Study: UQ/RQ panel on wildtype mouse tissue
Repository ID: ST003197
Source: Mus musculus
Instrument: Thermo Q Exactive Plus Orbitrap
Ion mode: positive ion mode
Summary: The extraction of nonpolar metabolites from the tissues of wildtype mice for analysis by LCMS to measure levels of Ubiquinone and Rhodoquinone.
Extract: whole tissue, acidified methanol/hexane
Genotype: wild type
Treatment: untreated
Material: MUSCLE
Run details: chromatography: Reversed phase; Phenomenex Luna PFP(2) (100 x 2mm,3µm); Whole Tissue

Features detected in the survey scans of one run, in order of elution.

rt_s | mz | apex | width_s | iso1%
494 | 967.714 | 2.3e4 | 3 | -
494 | 675.499 | 2.1e4 | 1 | -
494 | 705.509 | 2.0e4 | 7 | -
494 | 758.578 | 1.9e4 | 3 | -
494 | 707.480 | 1.9e4 | 2 | -
494 | 672.531 | 1.8e4 | 2 | -
494 | 798.669 | 1.7e4 | 3 | -
494 | 961.723 | 1.6e4 | 2 | -
494 | 837.593 | 2.7e4 | 3 | -
494 | 811.592 | 2.6e4 | 1 | -
494 | 946.728 | 2.3e4 | 12 | -
494 | 964.723 | 1.5e4 | 2 | -
494 | 845.626 | 2.2e4 | 2 | 69
494 | 902.694 | 1.9e4 | 2 | -
494 | 755.560 | 1.7e4 | 2 | -
495 | 904.831 | 2.2e4 | 9 | -
495 | 815.635 | 2.2e4 | 2 | -
495 | 793.565 | 2.0e4 | 4 | -
495 | 959.711 | 2.0e4 | 13 | -
495 | 813.618 | 3.3e4 | 8 | -
495 | 950.685 | 2.2e4 | 3 | -
495 | 635.464 | 1.8e4 | 2 | -
495 | 830.640 | 1.7e4 | 3 | -
495 | 899.748 | 4.1e4 | 5 | -
495 | 863.637 | 4.0e4 | 2 | -
495 | 701.401 | 3.5e4 | 4 | -
495 | 947.727 | 2.9e4 | 1 | -
495 | 645.451 | 2.7e4 | 2 | -
495 | 945.730 | 2.7e4 | 5 | -
495 | 890.664 | 2.6e4 | 1 | -
495 | 963.718 | 2.2e4 | 2 | -
495 | 702.415 | 1.9e4 | 14 | -
495 | 758.593 | 1.7e4 | 1 | -
495 | 762.565 | 1.6e4 | 13 | -
495 | 861.612 | 2.2e4 | 5 | -
496 | 963.734 | 2.1e4 | 1 | -
496 | 787.590 | 2.9e4 | 7 | -
496 | 761.579 | 1.8e4 | 3 | -
496 | 674.501 | 1.6e4 | 3 | -
496 | 689.506 | 1.6e4 | 4 | -
496 | 904.652 | 2.0e4 | 3 | -
496 | 977.733 | 1.6e4 | 1 | -
496 | 769.606 | 1.8e4 | 1 | -
496 | 968.737 | 1.5e4 | 3 | -
496 | 928.714 | 3.2e4 | 3 | -
496 | 677.481 | 2.7e4 | 2 | -
496 | 605.410 | 2.5e4 | 4 | -
496 | 683.437 | 2.4e4 | 11 | -
496 | 969.720 | 2.0e4 | 1 | -
496 | 655.386 | 2.0e4 | 5 | -
497 | 949.686 | 3.7e4 | 29 | -
497 | 671.474 | 2.5e4 | 1 | -
497 | 814.650 | 2.3e4 | 2 | -
497 | 626.586 | 2.1e4 | 2 | -
497 | 631.560 | 2.0e4 | 4 | -
497 | 877.623 | 1.8e4 | 6 | -
497 | 965.718 | 1.7e4 | 2 | -
497 | 723.503 | 1.7e4 | 6 | -
497 | 948.717 | 1.7e4 | 1 | -
497 | 679.480 | 4.0e4 | 34 | -
497 | 701.414 | 3.7e4 | 2 | -
497 | 813.622 | 2.6e4 | 2 | -
497 | 645.456 | 2.6e4 | 1 | -
497 | 837.593 | 2.4e4 | 3 | -
497 | 821.612 | 2.1e4 | 5 | -
497 | 880.618 | 2.0e4 | 2 | -
497 | 707.486 | 1.9e4 | 7 | -
497 | 930.674 | 1.8e4 | 1 | -
497 | 797.628 | 1.8e4 | 2 | -
497 | 846.617 | 1.8e4 | 4 | -
497 | 650.447 | 1.7e4 | 5 | -
497 | 787.579 | 2.6e4 | 2 | -
497 | 675.499 | 2.1e4 | 3 | -
497 | 614.487 | 1.9e4 | 5 | -
497 | 838.623 | 1.7e4 | 5 | -
497 | 903.646 | 2.9e4 | 3 | -
497 | 944.727 | 2.2e4 | 6 | -
497 | 674.500 | 2.1e4 | 15 | -
497 | 957.699 | 1.6e4 | 1 | -
497 | 651.449 | 1.6e4 | 5 | -
497 | 949.692 | 3.3e4 | 1 | -
497 | 942.738 | 2.7e4 | 1 | -
497 | 827.594 | 2.5e4 | 5 | -
497 | 964.740 | 1.7e4 | 2 | -
497 | 691.488 | 1.6e4 | 2 | -
497 | 681.488 | 3.7e4 | 27 | -
497 | 811.569 | 2.4e4 | 2 | -
497 | 737.548 | 2.0e4 | 3 | -
497 | 672.538 | 2.0e4 | 3 | -
498 | 644.505 | 2.7e4 | 2 | -
498 | 675.507 | 2.2e4 | 3 | -
498 | 769.596 | 1.8e4 | 1 | -
498 | 818.596 | 1.6e4 | 17 | -
498 | 644.496 | 2.7e4 | 4 | -
498 | 903.643 | 2.4e4 | 1 | -
498 | 658.520 | 2.0e4 | 2 | -
498 | 824.674 | 1.8e4 | 3 | -
498 | 969.742 | 1.8e4 | 1 | -
498 | 873.728 | 1.7e4 | 2 | -
498 | 836.578 | 1.6e4 | 1 | -
498 | 902.681 | 1.7e4 | 2 | -
499 | 793.575 | 1.8e4 | 3 | -
499 | 730.557 | 1.8e4 | 26 | -
499 | 837.583 | 2.6e4 | 1 | -
499 | 605.541 | 2.5e4 | 8 | -
499 | 942.730 | 2.4e4 | 4 | -
499 | 753.499 | 2.1e4 | 4 | -
499 | 783.603 | 2.1e4 | 3 | -
499 | 952.704 | 2.0e4 | 1 | -
499 | 879.759 | 1.7e4 | 1 | -
499 | 815.663 | 1.7e4 | 1 | -
499 | 849.629 | 1.7e4 | 1 | -
499 | 660.500 | 1.6e4 | 20 | -
499 | 810.564 | 1.6e4 | 4 | -
499 | 839.667 | 3.7e4 | 10 | -
499 | 635.452 | 1.7e4 | 1 | -
499 | 970.745 | 1.7e4 | 2 | -
499 | 743.569 | 1.6e4 | 2 | -
499 | 829.633 | 2.0e4 | 2 | -
499 | 863.637 | 4.2e4 | 3 | 46
499 | 686.393 | 3.9e4 | 2 | -
499 | 945.727 | 3.2e4 | 7 | -
499 | 770.623 | 2.8e4 | 5 | -
499 | 798.664 | 2.1e4 | 4 | -
499 | 789.596 | 1.9e4 | 4 | -
499 | 769.610 | 1.8e4 | 3 | -
499 | 836.585 | 1.8e4 | 2 | -
499 | 812.618 | 1.7e4 | 3 | -
499 | 973.736 | 1.6e4 | 4 | -
500 | 671.472 | 2.5e4 | 1 | -
500 | 644.494 | 2.5e4 | 3 | -
500 | 748.545 | 1.8e4 | 8 | -
500 | 800.584 | 1.7e4 | 7 | -
500 | 701.400 | 3.8e4 | 1 | -
500 | 813.611 | 3.4e4 | 3 | -
500 | 900.777 | 2.7e4 | 1 | -
500 | 969.720 | 2.2e4 | 4 | -
500 | 733.551 | 2.0e4 | 9 | -
500 | 968.715 | 1.7e4 | 1 | -
500 | 705.501 | 1.6e4 | 2 | -
500 | 929.690 | 3.2e4 | 2 | 66
500 | 965.725 | 2.1e4 | 3 | -
500 | 648.476 | 2.0e4 | 11 | -
500 | 609.356 | 1.7e4 | 8 | -
500 | 666.455 | 1.7e4 | 3 | -
500 | 853.612 | 1.6e4 | 2 | -
500 | 649.446 | 3.3e4 | 8 | -
500 | 605.415 | 2.6e4 | 3 | -
500 | 902.693 | 2.3e4 | 2 | -
500 | 755.564 | 2.1e4 | 8 | -
500 | 622.433 | 1.7e4 | 15 | -
500 | 753.510 | 1.7e4 | 2 | -
500 | 957.725 | 1.8e4 | 2 | -
501 | 686.411 | 4.4e4 | 5 | -
501 | 855.641 | 4.1e4 | 8 | -
501 | 791.547 | 3.4e4 | 15 | -
501 | 813.616 | 3.3e4 | 3 | -
501 | 947.711 | 3.3e4 | 5 | -
501 | 747.529 | 2.8e4 | 5 | -
501 | 888.767 | 2.7e4 | 2 | -
501 | 955.724 | 2.4e4 | 7 | -
501 | 864.631 | 2.1e4 | 2 | -
501 | 796.538 | 1.9e4 | 16 | -
501 | 943.732 | 3.6e4 | 2 | -
501 | 649.452 | 3.0e4 | 1 | -
501 | 840.689 | 2.6e4 | 2 | -
501 | 793.564 | 2.5e4 | 4 | -
501 | 820.603 | 2.4e4 | 26 | 73
501 | 727.462 | 2.2e4 | 11 | -
501 | 954.731 | 2.1e4 | 4 | -
501 | 785.588 | 2.5e4 | 2 | -
501 | 656.506 | 1.7e4 | 13 | -
501 | 811.580 | 2.9e4 | 4 | -
501 | 788.597 | 1.9e4 | 5 | -
501 | 810.547 | 1.7e4 | 4 | -
501 | 792.557 | 1.7e4 | 2 | -
501 | 825.594 | 1.9e4 | 1 | -
501 | 783.619 | 2.0e4 | 3 | -
501 | 635.454 | 1.9e4 | 1 | -
501 | 777.574 | 1.8e4 | 11 | -
502 | 845.625 | 2.5e4 | 2 | -
502 | 900.765 | 3.9e4 | 6 | -
502 | 879.643 | 3.8e4 | 13 | 50
502 | 840.676 | 3.7e4 | 1 | -
502 | 814.644 | 2.8e4 | 3 | -
502 | 645.452 | 2.8e4 | 4 | 48
502 | 693.469 | 2.7e4 | 36 | -
502 | 655.492 | 2.7e4 | 14 | -
502 | 605.408 | 2.6e4 | 3 | -
502 | 861.612 | 2.5e4 | 5 | 54
502 | 771.627 | 2.4e4 | 2 | -
502 | 631.471 | 2.4e4 | 24 | -
502 | 829.627 | 2.3e4 | 1 | 67
502 | 655.383 | 2.2e4 | 15 | 41
502 | 827.597 | 2.2e4 | 4 | -
502 | 961.716 | 2.1e4 | 11 | -
502 | 723.505 | 2.1e4 | 21 | -
502 | 823.645 | 2.0e4 | 3 | -
502 | 851.600 | 1.8e4 | 5 | -
502 | 948.689 | 1.8e4 | 1 | -
502 | 687.405 | 1.7e4 | 9 | -
502 | 748.535 | 1.7e4 | 2 | -
502 | 804.603 | 1.6e4 | 6 | -
502 | 798.666 | 1.6e4 | 1 | -
502 | 699.411 | 1.6e4 | 7 | -
502 | 758.472 | 1.6e4 | 2 | -
502 | 971.747 | 1.6e4 | 2 | -
502 | 721.489 | 1.5e4 | 2 | -
502 | 928.717 | 3.6e4 | 4 | -
502 | 953.721 | 3.6e4 | 16 | -
502 | 773.563 | 3.4e4 | 25 | 69
502 | 859.688 | 3.3e4 | 8 | -
502 | 657.512 | 2.9e4 | 16 | -
502 | 791.541 | 2.7e4 | 1 | -
502 | 967.720 | 2.6e4 | 4 | -
502 | 747.520 | 2.5e4 | 2 | -
502 | 959.712 | 2.3e4 | 5 | -
502 | 797.651 | 2.1e4 | 2 | -
502 | 758.584 | 2.1e4 | 6 | -
502 | 838.628 | 2.0e4 | 3 | -
502 | 643.371 | 2.0e4 | 19 | -
502 | 874.807 | 2.0e4 | 4 | -
502 | 853.733 | 1.7e4 | 2 | -
502 | 710.512 | 1.6e4 | 3 | -
502 | 672.536 | 2.1e4 | 6 | -
502 | 878.816 | 1.7e4 | 4 | -
502 | 855.640 | 4.2e4 | 11 | -
502 | 837.603 | 3.0e4 | 3 | -
502 | 638.610 | 2.7e4 | 13 | -
502 | 963.729 | 2.5e4 | 10 | -
502 | 770.622 | 2.3e4 | 4 | -
502 | 644.504 | 2.2e4 | 1 | -
502 | 788.603 | 2.1e4 | 1 | -
502 | 753.500 | 1.7e4 | 3 | -
502 | 969.735 | 2.3e4 | 3 | 72
502 | 902.697 | 2.0e4 | 1 | -
503 | 916.701 | 2.9e4 | 1 | -
503 | 639.423 | 2.6e4 | 7 | -
503 | 947.734 | 2.5e4 | 1 | -
503 | 786.597 | 2.0e4 | 1 | -
503 | 737.533 | 1.9e4 | 2 | -
503 | 726.466 | 1.7e4 | 17 | -
503 | 769.599 | 1.7e4 | 2 | -
503 | 688.526 | 2.5e4 | 10 | -
503 | 840.685 | 2.4e4 | 1 | -
503 | 823.599 | 1.6e4 | 1 | -
503 | 816.654 | 1.6e4 | 4 | -
503 | 683.440 | 2.6e4 | 9 | -
503 | 810.551 | 1.6e4 | 2 | -
503 | 811.571 | 2.5e4 | 1 | -
503 | 890.657 | 2.5e4 | 11 | -
503 | 673.489 | 3.2e4 | 5 | -
503 | 843.722 | 2.5e4 | 6 | -
503 | 611.353 | 2.4e4 | 14 | -
503 | 745.538 | 1.6e4 | 4 | -
503 | 796.669 | 1.5e4 | 1 | -
503 | 929.680 | 3.8e4 | 10 | 46
503 | 839.670 | 3.5e4 | 1 | -
503 | 787.588 | 3.0e4 | 8 | -
503 | 903.644 | 2.9e4 | 5 | -
503 | 727.459 | 2.7e4 | 2 | -
503 | 837.592 | 2.6e4 | 3 | -
503 | 629.478 | 2.6e4 | 13 | -
503 | 942.728 | 2.5e4 | 6 | -
503 | 952.712 | 2.4e4 | 3 | -
503 | 965.737 | 2.3e4 | 2 | 58
503 | 635.454 | 2.1e4 | 1 | -
503 | 695.487 | 2.0e4 | 9 | -
503 | 902.679 | 1.8e4 | 2 | -
503 | 662.451 | 1.6e4 | 2 | -
503 | 716.562 | 1.6e4 | 2 | -
504 | 947.697 | 3.1e4 | 1 | -
504 | 675.502 | 2.7e4 | 6 | -
504 | 845.624 | 2.7e4 | 1 | -
504 | 944.721 | 2.4e4 | 2 | -
504 | 888.764 | 2.4e4 | 4 | -
504 | 901.702 | 2.3e4 | 2 | -
504 | 956.729 | 1.9e4 | 1 | -
504 | 833.601 | 1.8e4 | 5 | -
504 | 646.464 | 1.7e4 | 8 | -
504 | 880.641 | 2.1e4 | 2 | -
504 | 705.509 | 1.6e4 | 1 | -
504 | 749.538 | 1.7e4 | 6 | -
504 | 769.612 | 1.7e4 | 2 | -
504 | 959.724 | 1.6e4 | 1 | -
504 | 783.607 | 2.1e4 | 2 | -
504 | 968.751 | 1.8e4 | 1 | -
504 | 666.641 | 1.9e4 | 23 | -
505 | 840.681 | 3.3e4 | 16 | -
505 | 793.572 | 2.8e4 | 1 | -
505 | 864.630 | 2.2e4 | 12 | -
505 | 655.481 | 2.1e4 | 2 | -
505 | 774.447 | 1.9e4 | 3 | -
505 | 635.452 | 1.8e4 | 3 | -
505 | 755.561 | 1.9e4 | 1 | -
505 | 784.617 | 1.5e4 | 4 | -
505 | 788.607 | 2.0e4 | 1 | -
505 | 800.575 | 1.8e4 | 6 | -
505 | 877.751 | 1.7e4 | 2 | -
505 | 906.663 | 4.2e4 | 9 | -
505 | 675.512 | 2.4e4 | 1 | -
505 | 815.643 | 2.4e4 | 3 | 56
505 | 796.659 | 2.3e4 | 3 | -
505 | 600.471 | 2.3e4 | 24 | -
505 | 965.722 | 2.1e4 | 5 | -
505 | 944.717 | 2.1e4 | 2 | -
505 | 797.665 | 2.1e4 | 2 | -
505 | 783.587 | 2.0e4 | 1 | -
505 | 640.588 | 1.9e4 | 22 | -
505 | 691.490 | 1.8e4 | 4 | -
505 | 771.611 | 1.8e4 | 2 | -
505 | 791.549 | 3.0e4 | 17 | -
505 | 942.744 | 2.4e4 | 2 | -
505 | 688.528 | 2.2e4 | 5 | -
506 | 649.450 | 3.1e4 | 6 | 49
506 | 827.601 | 2.2e4 | 3 | -
506 | 751.518 | 1.8e4 | 4 | -
506 | 836.581 | 1.7e4 | 1 | -
506 | 792.573 | 1.6e4 | 14 | -
506 | 644.494 | 2.8e4 | 3 | -
506 | 952.722 | 2.0e4 | 1 | -
506 | 750.525 | 1.7e4 | 16 | -
506 | 702.534 | 1.6e4 | 10 | -
506 | 691.498 | 1.6e4 | 7 | -
506 | 735.520 | 1.5e4 | 3 | -
506 | 916.693 | 3.2e4 | 6 | -
506 | 633.444 | 1.7e4 | 4 | -
506 | 605.533 | 1.9e4 | 1 | -
506 | 766.524 | 2.3e4 | 26 | -
506 | 644.505 | 2.3e4 | 2 | -
506 | 786.589 | 1.8e4 | 3 | -
506 | 716.555 | 1.9e4 | 7 | -
507 | 785.576 | 3.1e4 | 6 | -
507 | 675.503 | 2.5e4 | 1 | -
507 | 803.606 | 2.4e4 | 13 | 57
507 | 825.577 | 2.2e4 | 2 | -
507 | 829.630 | 1.9e4 | 1 | -
507 | 795.615 | 1.7e4 | 1 | -
507 | 947.709 | 2.7e4 | 2 | -
507 | 760.579 | 2.1e4 | 9 | -
507 | 796.647 | 1.8e4 | 3 | -
507 | 833.597 | 1.8e4 | 5 | -
507 | 651.450 | 1.7e4 | 16 | -
507 | 831.626 | 1.7e4 | 4 | -
507 | 773.428 | 4.0e4 | 5 | -
507 | 839.668 | 3.6e4 | 4 | -
507 | 872.749 | 3.5e4 | 5 | -
507 | 945.731 | 3.2e4 | 3 | -
507 | 787.587 | 3.0e4 | 14 | 67
507 | 847.629 | 2.3e4 | 8 | -
507 | 952.706 | 2.3e4 | 4 | -
507 | 793.573 | 2.3e4 | 3 | -
507 | 747.527 | 2.2e4 | 3 | -
507 | 671.462 | 1.9e4 | 2 | -
507 | 609.361 | 1.8e4 | 2 | -
507 | 761.573 | 1.7e4 | 5 | -
507 | 838.624 | 1.7e4 | 1 | -
507 | 965.738 | 1.6e4 | 1 | -
507 | 900.754 | 3.1e4 | 3 | -
507 | 776.573 | 3.0e4 | 17 | -
507 | 837.600 | 2.5e4 | 2 | -
507 | 770.622 | 2.4e4 | 3 | -
507 | 645.449 | 2.2e4 | 1 | -
507 | 702.416 | 2.1e4 | 6 | -
507 | 729.534 | 1.8e4 | 6 | -
507 | 901.677 | 2.0e4 | 2 | -
507 | 753.501 | 1.9e4 | 2 | -
507 | 853.719 | 1.6e4 | 5 | -
508 | 648.478 | 2.0e4 | 4 | -
508 | 904.670 | 1.8e4 | 6 | -
508 | 701.401 | 4.1e4 | 17 | -
508 | 813.612 | 3.0e4 | 7 | -
508 | 946.723 | 2.4e4 | 4 | -
508 | 809.569 | 1.9e4 | 4 | -
508 | 789.611 | 1.8e4 | 3 | -
508 | 836.575 | 1.7e4 | 2 | -
508 | 699.410 | 1.6e4 | 2 | -
508 | 928.711 | 3.2e4 | 7 | -
508 | 649.444 | 3.1e4 | 1 | -
508 | 785.573 | 2.8e4 | 1 | -
508 | 859.689 | 2.6e4 | 12 | -
508 | 788.608 | 2.1e4 | 2 | -
508 | 631.561 | 1.8e4 | 7 | -
508 | 686.394 | 3.3e4 | 2 | -
508 | 900.775 | 2.9e4 | 3 | -
508 | 791.541 | 2.4e4 | 1 | -
508 | 950.688 | 2.2e4 | 2 | -
508 | 825.592 | 2.2e4 | 4 | -
508 | 963.724 | 2.1e4 | 3 | -
508 | 838.625 | 1.9e4 | 4 | -
508 | 930.694 | 1.9e4 | 2 | -
508 | 955.734 | 1.9e4 | 1 | -
508 | 762.565 | 1.7e4 | 11 | -
508 | 629.479 | 2.8e4 | 12 | -
508 | 945.717 | 2.4e4 | 1 | -
508 | 707.483 | 1.8e4 | 8 | -
508 | 758.579 | 1.7e4 | 1 | -
508 | 815.634 | 1.7e4 | 2 | -
509 | 675.506 | 2.0e4 | 2 | -
509 | 760.579 | 2.0e4 | 3 | -
